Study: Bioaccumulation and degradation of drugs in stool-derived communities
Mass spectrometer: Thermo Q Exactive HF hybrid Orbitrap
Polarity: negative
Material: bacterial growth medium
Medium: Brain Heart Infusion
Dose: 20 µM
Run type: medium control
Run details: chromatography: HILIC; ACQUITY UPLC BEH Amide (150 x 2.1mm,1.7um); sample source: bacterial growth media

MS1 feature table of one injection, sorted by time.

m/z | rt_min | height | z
202.108 | 1.11 | 7.2e5 | -
685.306 | 1.11 | 4.8e5 | 1
179.038 | 1.11 | 2.9e5 | -
187.941 | 1.11 | 2.6e5 | -
683.346 | 1.11 | 1.7e5 | 1
405.145 | 1.11 | 1.7e5 | -
181.071 | 1.11 | 1.7e5 | -
456.142 | 1.11 | 1.5e5 | -
263.080 | 1.11 | 1.9e5 | -
111.008 | 1.11 | 1.8e5 | -
101.024 | 1.12 | 7.2e5 | -
167.082 | 1.12 | 1.6e5 | -
117.055 | 1.12 | 1.5e5 | -
255.135 | 1.12 | 1.3e5 | -
147.029 | 1.13 | 1.2e6 | -
82.953 | 1.13 | 9.1e5 | -
203.997 | 1.13 | 5.4e5 | -
290.034 | 1.13 | 3.8e5 | -
196.072 | 1.13 | 2.3e5 | -
201.051 | 1.13 | 2.0e5 | -
256.119 | 1.13 | 1.9e5 | -
161.026 | 1.13 | 1.6e5 | -
317.135 | 1.13 | 1.5e5 | -
174.077 | 1.14 | 1.3e6 | 1
174.022 | 1.14 | 2.5e5 | -
186.077 | 1.14 | 2.3e5 | -
248.078 | 1.14 | 2.1e5 | -
228.100 | 1.14 | 2.1e5 | -
378.162 | 1.14 | 1.8e5 | -
169.061 | 1.14 | 1.6e5 | -
265.068 | 1.14 | 1.4e5 | -
296.125 | 1.14 | 1.3e5 | -
430.183 | 1.14 | 1.3e5 | -
168.066 | 1.14 | 1.1e6 | 1
327.029 | 1.14 | 2.6e5 | -
316.065 | 1.14 | 2.3e5 | -
502.231 | 1.14 | 2.0e5 | -
171.946 | 1.15 | 3.0e5 | -
238.049 | 1.15 | 1.9e5 | -
424.150 | 1.15 | 1.7e5 | -
230.067 | 1.16 | 4.4e5 | -
182.093 | 1.16 | 3.5e5 | -
126.055 | 1.16 | 1.3e5 | -
211.072 | 1.16 | 1.2e6 | -
175.061 | 1.16 | 6.2e5 | -
403.184 | 1.16 | 1.8e5 | 1
377.168 | 1.16 | 1.3e5 | -
89.009 | 1.17 | 5.6e5 | -
210.088 | 1.17 | 1.5e5 | -
80.916 | 1.19 | 1.2e6 | -
78.918 | 1.19 | 1.1e6 | -
258.092 | 1.19 | 3.1e5 | -
310.097 | 1.19 | 2.3e5 | -
164.035 | 1.19 | 1.5e5 | -
389.147 | 1.19 | 1.3e5 | -
213.124 | 1.20 | 6.6e5 | -
376.165 | 1.20 | 4.7e5 | -
335.092 | 1.20 | 1.9e5 | -
364.152 | 1.20 | 1.8e5 | -
326.111 | 1.20 | 1.7e5 | -
199.072 | 1.20 | 1.3e5 | -
204.041 | 1.20 | 1.0e6 | 1
206.789 | 1.20 | 2.4e5 | -
206.013 | 1.21 | 2.1e5 | -
229.083 | 1.21 | 1.4e5 | -
299.115 | 1.22 | 1.1e6 | -
116.996 | 1.22 | 3.0e5 | -
160.051 | 1.22 | 1.6e5 | -
239.077 | 1.22 | 1.6e5 | -
223.072 | 1.22 | 1.3e5 | -
345.121 | 1.23 | 4.9e5 | 1
149.045 | 1.23 | 5.0e5 | -
356.044 | 1.23 | 2.3e5 | -
354.046 | 1.23 | 1.9e5 | -
61.987 | 1.24 | 5.8e5 | -
435.188 | 1.24 | 3.3e5 | 1
113.024 | 1.24 | 3.1e5 | -
131.034 | 1.24 | 2.6e5 | -
568.299 | 1.24 | 1.3e5 | -
230.970 | 1.25 | 1.4e5 | -
287.004 | 1.25 | 7.0e5 | 1
320.125 | 1.25 | 6.0e5 | 1
226.119 | 1.25 | 4.7e5 | 1
226.986 | 1.25 | 3.5e5 | -
195.051 | 1.25 | 3.0e5 | -
309.028 | 1.25 | 2.2e5 | -
527.226 | 1.25 | 2.0e5 | -
300.119 | 1.25 | 1.9e5 | -
444.181 | 1.25 | 1.6e5 | -
454.181 | 1.25 | 1.6e5 | -
333.083 | 1.25 | 1.6e5 | -
61.987 | 1.26 | 6.6e5 | -
257.114 | 1.26 | 6.2e5 | -
379.041 | 1.26 | 5.1e5 | 1
373.173 | 1.26 | 4.0e5 | -
224.988 | 1.26 | 3.5e5 | -
227.043 | 1.26 | 2.6e5 | -
311.044 | 1.26 | 2.6e5 | -
307.030 | 1.26 | 2.6e5 | -
321.070 | 1.26 | 2.1e5 | -
71.013 | 1.26 | 2.0e5 | -
338.136 | 1.26 | 1.9e5 | -
259.055 | 1.26 | 1.8e5 | -
450.189 | 1.26 | 1.4e5 | -
420.114 | 1.27 | 1.5e6 | -
140.985 | 1.27 | 2.1e5 | -
204.791 | 1.27 | 1.5e5 | -
280.104 | 1.27 | 1.5e5 | -
405.178 | 1.27 | 1.5e5 | -
314.172 | 1.28 | 5.6e5 | -
309.046 | 1.28 | 2.5e5 | -
229.976 | 1.28 | 1.5e5 | -
187.072 | 1.28 | 1.4e5 | -
452.086 | 1.28 | 1.3e5 | -
177.040 | 1.28 | 6.3e5 | -
144.923 | 1.28 | 6.2e5 | -
197.093 | 1.28 | 2.8e5 | -
227.038 | 1.28 | 2.0e5 | -
198.038 | 1.28 | 1.9e5 | -
163.006 | 1.28 | 1.7e5 | -
261.109 | 1.28 | 1.7e5 | -
215.067 | 1.28 | 1.5e5 | -
182.045 | 1.29 | 5.0e5 | -
217.065 | 1.29 | 4.9e5 | -
358.162 | 1.29 | 3.0e5 | -
222.764 | 1.29 | 1.5e5 | -
239.140 | 1.29 | 1.3e5 | -
275.981 | 1.30 | 1.4e5 | -
422.112 | 1.30 | 1.4e6 | 1
380.146 | 1.30 | 4.2e5 | 1
396.096 | 1.30 | 3.9e5 | 1
295.030 | 1.30 | 2.9e5 | -
292.691 | 1.30 | 1.9e5 | -
394.098 | 1.31 | 4.2e5 | -
335.110 | 1.31 | 1.8e5 | -
182.824 | 1.31 | 1.5e5 | -
285.708 | 1.31 | 1.5e5 | -
421.118 | 1.32 | 3.0e5 | -
375.605 | 1.32 | 1.8e5 | -
298.684 | 1.32 | 1.7e5 | -
339.056 | 1.32 | 1.3e5 | -
100.933 | 1.33 | 8.7e5 | -
294.689 | 1.33 | 5.6e5 | -
296.686 | 1.33 | 4.6e5 | -
199.108 | 1.33 | 3.9e5 | -
252.737 | 1.33 | 3.1e5 | -
259.102 | 1.33 | 2.9e5 | -
331.655 | 1.33 | 1.9e5 | -
196.061 | 1.33 | 1.8e5 | -
373.607 | 1.33 | 1.8e5 | -
377.603 | 1.33 | 1.5e5 | -
287.705 | 1.33 | 1.4e5 | -
454.084 | 1.33 | 1.4e5 | -
270.017 | 1.33 | 1.4e5 | -
317.007 | 1.33 | 1.4e5 | -
321.018 | 1.33 | 1.3e5 | -
285.976 | 1.33 | 6.1e5 | -
331.012 | 1.33 | 4.2e5 | -
285.065 | 1.33 | 2.4e5 | -
248.741 | 1.33 | 1.5e5 | -
283.978 | 1.34 | 6.6e5 | -
250.739 | 1.34 | 4.0e5 | -
287.013 | 1.34 | 1.4e5 | -
239.004 | 1.35 | 6.8e5 | -
241.001 | 1.35 | 6.6e5 | -
171.040 | 1.35 | 6.1e5 | -
250.057 | 1.35 | 5.1e5 | -
329.014 | 1.35 | 4.0e5 | -
297.028 | 1.35 | 2.6e5 | -
251.023 | 1.35 | 2.1e5 | -
289.011 | 1.35 | 2.0e5 | -
505.167 | 1.35 | 1.7e5 | -
281.998 | 1.35 | 1.5e5 | -
343.013 | 1.35 | 1.3e5 | -
208.786 | 1.35 | 1.3e5 | -
243.099 | 1.35 | 1.1e6 | 1
219.077 | 1.35 | 7.9e5 | 1
82.953 | 1.35 | 7.7e5 | -
204.051 | 1.35 | 4.6e5 | -
183.113 | 1.35 | 4.6e5 | -
356.146 | 1.35 | 3.1e5 | -
305.014 | 1.35 | 2.8e5 | -
432.163 | 1.35 | 2.5e5 | -
507.164 | 1.35 | 1.9e5 | -
409.173 | 1.35 | 1.5e5 | -
287.994 | 1.35 | 1.5e5 | -
161.081 | 1.35 | 1.4e5 | -
453.200 | 1.36 | 6.3e5 | -
61.987 | 1.36 | 6.2e5 | -
477.199 | 1.36 | 4.2e5 | -
273.071 | 1.36 | 2.6e5 | -
225.099 | 1.36 | 1.9e5 | -
239.015 | 1.36 | 1.6e5 | -
283.103 | 1.36 | 1.5e5 | -
385.173 | 1.37 | 4.2e5 | -
387.189 | 1.37 | 3.1e5 | -
307.012 | 1.37 | 2.7e5 | -
283.996 | 1.37 | 1.5e5 | -
475.183 | 1.37 | 5.3e5 | 1
383.146 | 1.37 | 2.0e5 | -
421.173 | 1.37 | 1.9e5 | -
116.920 | 1.37 | 1.5e5 | -
167.001 | 1.38 | 3.5e5 | -
117.074 | 1.38 | 2.6e5 | -
359.146 | 1.38 | 2.5e5 | -
293.076 | 1.38 | 2.1e5 | -
395.146 | 1.38 | 1.7e5 | -
248.078 | 1.38 | 1.5e5 | -
451.184 | 1.39 | 1.2e6 | 1
100.933 | 1.39 | 8.6e5 | -
293.136 | 1.39 | 5.5e5 | -
156.103 | 1.39 | 3.5e5 | -
181.098 | 1.39 | 3.2e5 | -
142.050 | 1.39 | 2.8e5 | -
338.109 | 1.39 | 2.7e5 | -
430.147 | 1.39 | 2.5e5 | -
273.109 | 1.39 | 2.2e5 | -
165.066 | 1.39 | 2.2e5 | -
511.183 | 1.39 | 1.9e5 | -
113.008 | 1.39 | 1.6e5 | -
156.072 | 1.39 | 1.6e5 | -
454.202 | 1.39 | 1.5e5 | -
427.184 | 1.39 | 1.4e5 | -
406.098 | 1.39 | 1.4e5 | -
114.019 | 1.39 | 3.9e5 | -
487.184 | 1.39 | 3.4e5 | -
202.017 | 1.39 | 3.2e5 | -
262.039 | 1.39 | 3.2e5 | -
325.013 | 1.39 | 3.2e5 | -
489.199 | 1.39 | 2.9e5 | -
303.083 | 1.39 | 2.8e5 | -
436.184 | 1.39 | 2.8e5 | -
215.973 | 1.39 | 2.6e5 | -
388.188 | 1.39 | 2.4e5 | -
226.085 | 1.39 | 2.2e5 | -
426.244 | 1.39 | 2.0e5 | -
156.058 | 1.39 | 1.8e5 | -
384.178 | 1.39 | 1.8e5 | -
306.119 | 1.39 | 1.7e5 | -
336.130 | 1.39 | 1.7e5 | -
358.199 | 1.39 | 1.4e5 | -
160.080 | 1.39 | 1.4e5 | -
382.162 | 1.40 | 6.5e5 | 1
156.030 | 1.40 | 6.0e5 | -
267.109 | 1.40 | 3.7e5 | -
270.099 | 1.40 | 3.1e5 | -
406.162 | 1.40 | 2.4e5 | -
361.125 | 1.40 | 2.1e5 | -
316.151 | 1.40 | 2.1e5 | -
391.136 | 1.40 | 1.4e5 | -
408.096 | 1.40 | 1.4e5 | -
313.104 | 1.40 | 1.3e5 | -
314.115 | 1.41 | 1.1e6 | 1
240.028 | 1.41 | 2.8e5 | -
412.229 | 1.41 | 1.6e5 | -
301.012 | 1.41 | 1.5e5 | -
232.975 | 1.42 | 2.2e5 | -
290.125 | 1.42 | 2.4e5 | -
323.014 | 1.42 | 1.8e5 | -
225.024 | 1.42 | 1.4e5 | -
411.225 | 1.43 | 6.7e5 | -
313.141 | 1.43 | 3.9e5 | -
367.162 | 1.43 | 3.6e5 | -
332.021 | 1.43 | 3.0e5 | -
252.948 | 1.43 | 2.8e5 | -
216.051 | 1.43 | 2.4e5 | -
246.065 | 1.43 | 2.1e5 | -
274.130 | 1.43 | 1.6e5 | -
257.005 | 1.43 | 1.4e5 | -
263.071 | 1.44 | 1.1e6 | -
125.046 | 1.44 | 8.6e5 | -
222.974 | 1.44 | 4.6e5 | -
96.008 | 1.44 | 2.4e5 | -
257.078 | 1.44 | 2.2e5 | -
162.048 | 1.44 | 2.1e5 | -
182.057 | 1.44 | 1.9e5 | -
201.088 | 1.44 | 4.6e5 | -
199.061 | 1.44 | 2.5e5 | -
235.926 | 1.44 | 2.2e5 | -
179.034 | 1.44 | 2.1e5 | -
157.061 | 1.44 | 1.8e5 | -
298.104 | 1.44 | 1.8e5 | -
126.066 | 1.44 | 1.6e5 | -
138.019 | 1.44 | 1.6e5 | -
159.046 | 1.45 | 5.5e5 | -
182.996 | 1.45 | 5.1e5 | -
339.123 | 1.45 | 2.1e5 | -
203.082 | 1.45 | 2.1e5 | -
213.088 | 1.45 | 1.7e5 | -
408.144 | 1.45 | 1.4e5 | -
410.160 | 1.45 | 1.4e5 | -
216.087 | 1.46 | 1.6e6 | 1
246.088 | 1.46 | 4.9e5 | -
185.064 | 1.46 | 2.0e5 | -
259.094 | 1.46 | 1.8e5 | -
467.215 | 1.46 | 1.4e5 | -
275.095 | 1.46 | 1.3e5 | -
316.107 | 1.46 | 4.1e5 | -
369.130 | 1.46 | 2.9e5 | -
156.103 | 1.46 | 2.3e5 | -
271.021 | 1.47 | 1.6e5 | -
156.058 | 1.47 | 1.5e5 | -
137.035 | 1.47 | 1.3e5 | -
248.033 | 1.48 | 4.6e5 | -
258.062 | 1.48 | 4.0e5 | -
310.120 | 1.48 | 4.0e5 | 1
152.035 | 1.48 | 3.1e5 | -
247.044 | 1.48 | 2.9e5 | -
176.082 | 1.48 | 2.8e5 | -
398.193 | 1.48 | 2.3e5 | -
241.049 | 1.48 | 1.9e5 | -
250.030 | 1.48 | 1.8e5 | -
311.169 | 1.48 | 1.4e5 | -
346.115 | 1.48 | 4.6e5 | 1
248.023 | 1.48 | 4.0e5 | -
104.034 | 1.48 | 2.2e5 | -
300.073 | 1.48 | 2.2e5 | -
439.184 | 1.48 | 1.3e5 | -
196.072 | 1.49 | 4.8e5 | -
183.041 | 1.49 | 1.7e5 | -
256.838 | 1.49 | 1.7e5 | -
454.183 | 1.50 | 6.4e5 | 1
326.049 | 1.50 | 4.4e5 | -
333.083 | 1.50 | 2.4e5 | -
218.026 | 1.50 | 1.5e5 | -
119.034 | 1.51 | 1.1e6 | -
198.077 | 1.51 | 1.5e5 | -
296.042 | 1.51 | 1.4e5 | -
200.056 | 1.51 | 3.7e5 | -
133.059 | 1.51 | 1.6e5 | -
133.079 | 1.52 | 6.1e5 | -
133.057 | 1.52 | 1.9e5 | -
232.939 | 1.52 | 1.6e5 | -
245.045 | 1.52 | 1.6e5 | -
430.219 | 1.52 | 1.6e5 | -
230.050 | 1.52 | 1.4e5 | -
270.066 | 1.53 | 4.6e5 | -
362.092 | 1.53 | 1.8e5 | -
291.200 | 1.53 | 2.3e5 | -
270.110 | 1.53 | 1.3e5 | -
215.103 | 1.54 | 7.2e5 | -
224.104 | 1.54 | 2.3e5 | -
229.058 | 1.54 | 2.0e5 | -
342.027 | 1.54 | 1.8e5 | -
241.108 | 1.54 | 1.7e5 | -
86.993 | 1.54 | 1.5e5 | -
87.009 | 1.54 | 1.3e5 | -
189.033 | 1.55 | 1.0e6 | -
424.176 | 1.55 | 7.7e5 | 1
128.071 | 1.55 | 3.7e5 | -
214.108 | 1.55 | 3.1e5 | -
376.181 | 1.55 | 2.9e5 | -
155.046 | 1.55 | 2.1e5 | -
305.216 | 1.55 | 1.6e5 | -
264.088 | 1.55 | 1.6e5 | -
431.161 | 1.55 | 1.4e5 | -
414.188 | 1.56 | 3.3e5 | -
277.184 | 1.56 | 2.5e5 | -
500.225 | 1.56 | 2.0e5 | -
209.066 | 1.56 | 1.8e5 | -
119.058 | 1.56 | 7.8e5 | -
302.092 | 1.56 | 5.4e5 | -
348.076 | 1.56 | 1.7e5 | -
172.061 | 1.57 | 1.2e6 | -
470.160 | 1.57 | 2.9e5 | -
159.007 | 1.57 | 2.7e5 | -
187.022 | 1.57 | 2.1e5 | -
357.079 | 1.57 | 1.5e5 | -
236.056 | 1.58 | 6.0e5 | -
362.149 | 1.58 | 5.1e5 | -
321.109 | 1.58 | 3.2e5 | -
181.017 | 1.58 | 2.8e5 | -
184.043 | 1.58 | 2.8e5 | -
189.040 | 1.58 | 2.4e5 | -
460.230 | 1.58 | 1.6e5 | -
160.061 | 1.58 | 1.1e6 | -
239.077 | 1.58 | 8.9e5 | -
191.001 | 1.58 | 3.9e5 | -
233.028 | 1.58 | 3.4e5 | -
261.079 | 1.58 | 2.9e5 | -
246.067 | 1.58 | 2.4e5 | -
155.011 | 1.58 | 1.7e5 | -
364.146 | 1.58 | 1.6e5 | -
247.063 | 1.59 | 1.0e6 | 1
61.987 | 1.59 | 8.6e5 | -
101.024 | 1.59 | 7.7e5 | -
218.959 | 1.59 | 6.7e5 | -
389.168 | 1.59 | 3.1e5 | -
140.034 | 1.59 | 2.2e5 | -
73.029 | 1.59 | 2.1e5 | -
461.087 | 1.59 | 1.9e5 | -
261.059 | 1.59 | 1.8e5 | -
403.172 | 1.59 | 1.4e5 | -
437.123 | 1.59 | 1.4e5 | -
134.076 | 1.60 | 1.3e6 | -
82.953 | 1.60 | 6.9e5 | -
188.056 | 1.60 | 6.5e5 | -
279.093 | 1.60 | 3.2e5 | -
446.214 | 1.60 | 2.9e5 | -
147.026 | 1.60 | 2.6e5 | -
